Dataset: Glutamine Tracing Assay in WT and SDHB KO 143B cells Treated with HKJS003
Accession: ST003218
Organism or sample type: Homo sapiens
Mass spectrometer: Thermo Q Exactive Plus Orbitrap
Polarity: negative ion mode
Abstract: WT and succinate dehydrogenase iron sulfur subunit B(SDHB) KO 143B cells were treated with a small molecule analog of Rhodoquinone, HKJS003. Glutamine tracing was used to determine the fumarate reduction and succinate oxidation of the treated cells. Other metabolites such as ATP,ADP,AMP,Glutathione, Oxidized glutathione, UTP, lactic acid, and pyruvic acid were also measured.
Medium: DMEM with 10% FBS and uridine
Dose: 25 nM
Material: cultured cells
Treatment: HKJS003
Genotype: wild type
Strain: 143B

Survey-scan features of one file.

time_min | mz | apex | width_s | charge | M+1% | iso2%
14.35 | 174.030 | 7.8e4 | 45 | - | - | -
14.35 | 123.067 | 7.5e4 | 9 | - | - | -
14.35 | 207.052 | 7.1e4 | 25 | - | - | -
14.35 | 171.031 | 7.1e4 | 9 | - | - | -
14.35 | 190.081 | 6.3e4 | 13 | - | - | -
14.35 | 221.104 | 6.2e4 | 6 | - | - | -
14.35 | 189.089 | 6.1e4 | 16 | - | - | -
14.35 | 154.025 | 5.7e4 | 7 | - | - | -
14.35 | 172.105 | 5.7e4 | 10 | - | - | -
14.35 | 170.072 | 5.3e4 | 12 | - | - | -
14.35 | 93.028 | 5.2e4 | 10 | - | - | -
14.37 | 181.051 | 8.0e4 | 17 | - | - | -
14.37 | 76.987 | 6.8e4 | 6 | - | - | -
14.37 | 106.043 | 6.7e4 | 6 | - | - | -
14.37 | 151.039 | 6.7e4 | 59 | - | - | -
14.39 | 188.065 | 5.7e4 | 6 | - | - | -
14.42 | 109.003 | 1.3e5 | 36 | - | - | -
14.42 | 163.051 | 1.0e5 | 107 | - | - | -
14.42 | 84.027 | 9.0e4 | 62 | - | - | -
14.42 | 72.992 | 8.9e4 | 55 | - | - | -
14.42 | 149.082 | 8.7e4 | 61 | - | - | -
14.42 | 181.072 | 7.8e4 | 29 | - | - | -
14.42 | 168.077 | 7.5e4 | 36 | - | - | -
14.42 | 137.071 | 7.4e4 | 87 | - | - | -
14.42 | 131.083 | 6.6e4 | 12 | - | - | -
14.42 | 151.070 | 6.3e4 | 7 | - | - | -
14.42 | 112.998 | 6.0e4 | 20 | - | - | -
14.42 | 201.041 | 5.9e4 | 19 | - | - | -
14.42 | 175.025 | 5.6e4 | 6 | - | - | -
14.42 | 163.069 | 5.1e4 | 7 | - | - | -
14.44 | 167.045 | 9.3e4 | 59 | - | - | -
14.44 | 140.034 | 7.2e4 | 75 | - | - | -
14.44 | 95.060 | 7.0e4 | 16 | - | - | -
14.44 | 192.089 | 6.9e4 | 9 | - | - | -
14.44 | 150.001 | 5.5e4 | 7 | - | - | -
14.44 | 192.052 | 5.2e4 | 9 | - | - | -
14.44 | 90.922 | 5.2e4 | 6 | - | - | -
14.47 | 99.044 | 7.9e4 | 45 | - | - | -
14.49 | 158.943 | 7.0e4 | 17 | - | - | -
14.49 | 195.067 | 6.1e4 | 23 | - | - | -
14.49 | 129.038 | 5.7e4 | 10 | - | - | -
14.52 | 164.071 | 6.7e4 | 32 | - | - | -
14.52 | 149.060 | 6.0e4 | 6 | - | - | -
14.52 | 216.853 | 5.4e4 | 7 | - | - | -
14.52 | 183.138 | 5.4e4 | 7 | - | - | -
14.54 | 80.010 | 6.6e4 | 9 | - | - | -
14.54 | 170.072 | 6.6e4 | 10 | - | - | -
14.59 | 139.062 | 7.0e4 | 9 | - | - | -
14.59 | 151.070 | 6.7e4 | 7 | - | - | -
14.59 | 132.031 | 6.6e4 | 7 | - | - | -
14.59 | 161.913 | 5.8e4 | 10 | - | - | -
14.59 | 192.089 | 5.8e4 | 9 | - | - | -
14.59 | 171.031 | 5.7e4 | 9 | - | - | -
14.61 | 121.003 | 9.0e4 | 49 | - | - | -
14.61 | 72.992 | 7.0e4 | 7 | - | - | -
14.61 | 204.052 | 6.2e4 | 19 | - | - | -
14.61 | 190.081 | 6.1e4 | 7 | - | - | -
14.61 | 192.041 | 5.9e4 | 9 | - | - | -
14.61 | 204.077 | 5.6e4 | 7 | - | - | -
14.61 | 102.988 | 5.2e4 | 20 | - | - | -
14.61 | 122.043 | 5.1e4 | 6 | - | - | -
14.64 | 213.149 | 9.3e4 | 323 | - | - | -
14.66 | 130.094 | 9.1e4 | 72 | - | - | -
14.66 | 105.037 | 6.6e4 | 12 | - | - | -
14.68 | 99.008 | 6.0e4 | 7 | - | - | -
14.73 | 133.065 | 7.2e4 | 42 | - | - | -
14.76 | 139.014 | 1.1e5 | 20 | - | - | -
14.76 | 72.992 | 8.9e4 | 7 | - | - | -
14.76 | 132.031 | 7.9e4 | 9 | - | - | -
14.76 | 88.003 | 6.7e4 | 33 | - | - | -
14.76 | 106.043 | 6.6e4 | 9 | - | - | -
14.76 | 207.052 | 5.7e4 | 7 | - | - | -
14.76 | 163.039 | 5.5e4 | 6 | - | - | -
14.76 | 176.941 | 5.3e4 | 9 | - | - | -
14.76 | 148.070 | 5.2e4 | 9 | - | - | -
14.76 | 151.070 | 5.1e4 | 10 | - | - | -
14.78 | 143.045 | 7.1e4 | 9 | - | - | -
14.78 | 80.010 | 6.3e4 | 19 | - | - | -
14.78 | 141.055 | 5.4e4 | 20 | - | - | -
14.81 | 130.058 | 6.1e4 | 20 | - | - | -
14.81 | 219.007 | 5.7e4 | 25 | - | - | -
14.81 | 211.134 | 5.7e4 | 12 | - | - | -
14.83 | 131.083 | 6.4e4 | 7 | - | - | -
14.85 | 235.953 | 5.5e4 | 9 | - | - | -
14.88 | 140.034 | 6.7e4 | 17 | - | - | -
14.90 | 201.041 | 7.5e4 | 9 | - | - | -
14.90 | 102.987 | 7.2e4 | 12 | - | - | -
14.90 | 152.071 | 5.4e4 | 9 | - | - | -
14.93 | 134.054 | 7.5e4 | 26 | - | - | -
14.93 | 161.913 | 6.3e4 | 12 | - | - | -
14.93 | 125.060 | 6.1e4 | 6 | - | - | -
14.93 | 140.071 | 6.0e4 | 38 | - | - | -
14.95 | 116.079 | 7.2e4 | 10 | - | - | -
15.00 | 225.089 | 2.8e5 | 74 | - | - | -
15.00 | 181.051 | 9.9e4 | 57 | - | - | -
15.00 | 171.030 | 8.9e4 | 22 | - | - | -
15.00 | 141.020 | 8.7e4 | 17 | - | - | -
15.00 | 285.111 | 8.1e4 | 83 | - | - | -
15.00 | 188.065 | 7.5e4 | 12 | - | - | -
15.00 | 241.121 | 5.8e4 | 4 | - | - | -
15.00 | 165.030 | 5.4e4 | 10 | - | - | -
15.00 | 224.058 | 5.2e4 | 7 | - | - | -
15.05 | 150.001 | 5.9e4 | 6 | - | - | -
15.07 | 175.025 | 5.5e4 | 6 | - | - | -
15.10 | 109.003 | 1.3e5 | 35 | - | - | -
15.10 | 176.065 | 9.9e4 | 30 | - | - | -
15.10 | 145.040 | 8.2e4 | 12 | - | - | -
15.10 | 164.071 | 8.1e4 | 6 | - | - | -
15.10 | 106.048 | 7.3e4 | 7 | - | - | -
15.10 | 154.025 | 6.5e4 | 12 | - | - | -
15.10 | 112.998 | 5.5e4 | 6 | - | - | -
15.12 | 132.031 | 1.1e5 | 35 | - | - | -
15.12 | 106.036 | 1.1e5 | 17 | - | - | -
15.12 | 119.043 | 1.0e5 | 71 | - | - | -
15.12 | 163.069 | 8.8e4 | 13 | - | - | -
15.12 | 93.027 | 8.8e4 | 13 | - | - | -
15.12 | 96.019 | 8.3e4 | 10 | - | - | -
15.12 | 187.081 | 7.5e4 | 7 | - | - | -
15.12 | 204.052 | 7.4e4 | 48 | - | - | -
15.12 | 192.041 | 7.0e4 | 12 | - | - | -
15.12 | 122.054 | 7.0e4 | 38 | - | - | -
15.12 | 182.963 | 7.0e4 | 38 | - | - | -
15.12 | 190.081 | 6.8e4 | 20 | - | - | -
15.12 | 196.072 | 6.6e4 | 10 | - | - | -
15.12 | 195.052 | 6.5e4 | 7 | - | - | -
15.12 | 189.089 | 5.8e4 | 9 | - | - | -
15.12 | 156.031 | 5.5e4 | 6 | - | - | -
15.14 | 74.992 | 2.6e5 | 80 | - | - | -
15.14 | 105.020 | 5.9e4 | 7 | - | - | -
15.14 | 185.057 | 5.2e4 | 9 | - | - | -
15.17 | 116.079 | 6.0e4 | 7 | - | - | -
15.17 | 102.987 | 5.7e4 | 7 | - | - | -
15.19 | 93.045 | 9.7e4 | 20 | - | - | -
15.19 | 72.992 | 8.6e4 | 28 | - | - | -
15.19 | 151.039 | 7.3e4 | 7 | - | - | -
15.19 | 88.003 | 7.3e4 | 10 | - | - | -
15.19 | 93.000 | 7.0e4 | 48 | - | - | -
15.19 | 216.853 | 6.4e4 | 20 | - | - | -
15.19 | 131.083 | 6.0e4 | 13 | - | - | -
15.19 | 186.157 | 5.7e4 | 10 | - | - | -
15.22 | 132.039 | 1.9e5 | 42 | - | - | -
15.22 | 269.116 | 1.2e5 | 33 | - | - | -
15.22 | 141.020 | 1.1e5 | 25 | - | - | -
15.22 | 181.072 | 9.7e4 | 41 | - | - | -
15.22 | 242.068 | 9.3e4 | 28 | - | - | -
15.22 | 139.061 | 8.3e4 | 20 | - | - | -
15.22 | 165.066 | 8.2e4 | 35 | - | - | -
15.22 | 249.090 | 8.1e4 | 57 | - | - | -
15.22 | 137.071 | 8.1e4 | 57 | - | - | -
15.22 | 233.104 | 8.1e4 | 4 | - | - | -
15.22 | 235.083 | 7.7e4 | 4 | - | - | -
15.22 | 188.065 | 7.7e4 | 12 | - | - | -
15.22 | 149.071 | 7.6e4 | 17 | - | - | -
15.22 | 270.100 | 7.5e4 | 4 | - | - | -
15.22 | 252.089 | 7.1e4 | 6 | - | - | -
15.22 | 125.071 | 7.0e4 | 7 | - | - | -
15.22 | 238.085 | 7.0e4 | 38 | - | - | -
15.22 | 244.120 | 6.8e4 | 13 | - | - | -
15.22 | 270.111 | 6.7e4 | 17 | - | - | -
15.22 | 219.007 | 6.6e4 | 7 | - | - | -
15.22 | 129.038 | 6.3e4 | 7 | - | - | -
15.22 | 211.062 | 6.2e4 | 29 | - | - | -
15.22 | 166.025 | 6.2e4 | 9 | - | - | -
15.22 | 228.053 | 6.2e4 | 4 | - | - | -
15.22 | 112.998 | 6.2e4 | 6 | - | - | -
15.22 | 235.074 | 6.0e4 | 4 | - | - | -
15.22 | 165.030 | 5.6e4 | 7 | - | - | -
15.22 | 247.095 | 5.3e4 | 4 | - | - | -
15.29 | 216.052 | 9.5e4 | 33 | - | - | -
15.29 | 190.081 | 7.8e4 | 10 | - | - | -
15.29 | 107.060 | 7.3e4 | 7 | - | - | -
15.29 | 169.061 | 5.8e4 | 7 | - | - | -
15.31 | 197.058 | 9.9e4 | 106 | - | - | -
15.31 | 195.067 | 9.9e4 | 29 | - | - | -
15.31 | 204.077 | 8.5e4 | 28 | - | - | -
15.31 | 134.054 | 7.5e4 | 14 | - | - | -
15.31 | 156.031 | 7.0e4 | 7 | - | - | -
15.31 | 151.070 | 6.8e4 | 12 | - | - | -
15.31 | 148.014 | 6.2e4 | 17 | - | - | -
15.31 | 152.082 | 6.1e4 | 17 | - | - | -
15.31 | 144.074 | 5.1e4 | 7 | - | - | -
15.34 | 182.056 | 1.3e5 | 101 | - | - | -
15.34 | 162.892 | 7.0e4 | 10 | - | - | -
15.34 | 161.035 | 6.9e4 | 9 | - | - | -
15.34 | 122.054 | 6.7e4 | 6 | - | - | -
15.34 | 260.079 | 6.7e4 | 7 | - | - | -
15.34 | 93.000 | 6.1e4 | 6 | - | - | -
15.36 | 116.079 | 6.1e4 | 12 | - | - | -
15.39 | 99.027 | 5.6e4 | 6 | - | - | -
15.41 | 131.083 | 6.7e4 | 10 | - | - | -
15.43 | 192.088 | 6.7e4 | 6 | - | - | -
15.43 | 235.953 | 5.6e4 | 8 | - | - | -
15.48 | 83.013 | 7.2e4 | 30 | - | - | -
15.48 | 133.065 | 6.7e4 | 22 | - | - | -
15.48 | 151.039 | 6.4e4 | 14 | - | - | -
15.48 | 216.853 | 5.8e4 | 9 | - | - | -
15.48 | 182.963 | 5.5e4 | 7 | - | - | -
15.48 | 168.102 | 5.2e4 | 6 | - | - | -
15.51 | 164.115 | 5.4e4 | 6 | - | - | -
15.51 | 111.008 | 5.3e4 | 6 | - | - | -
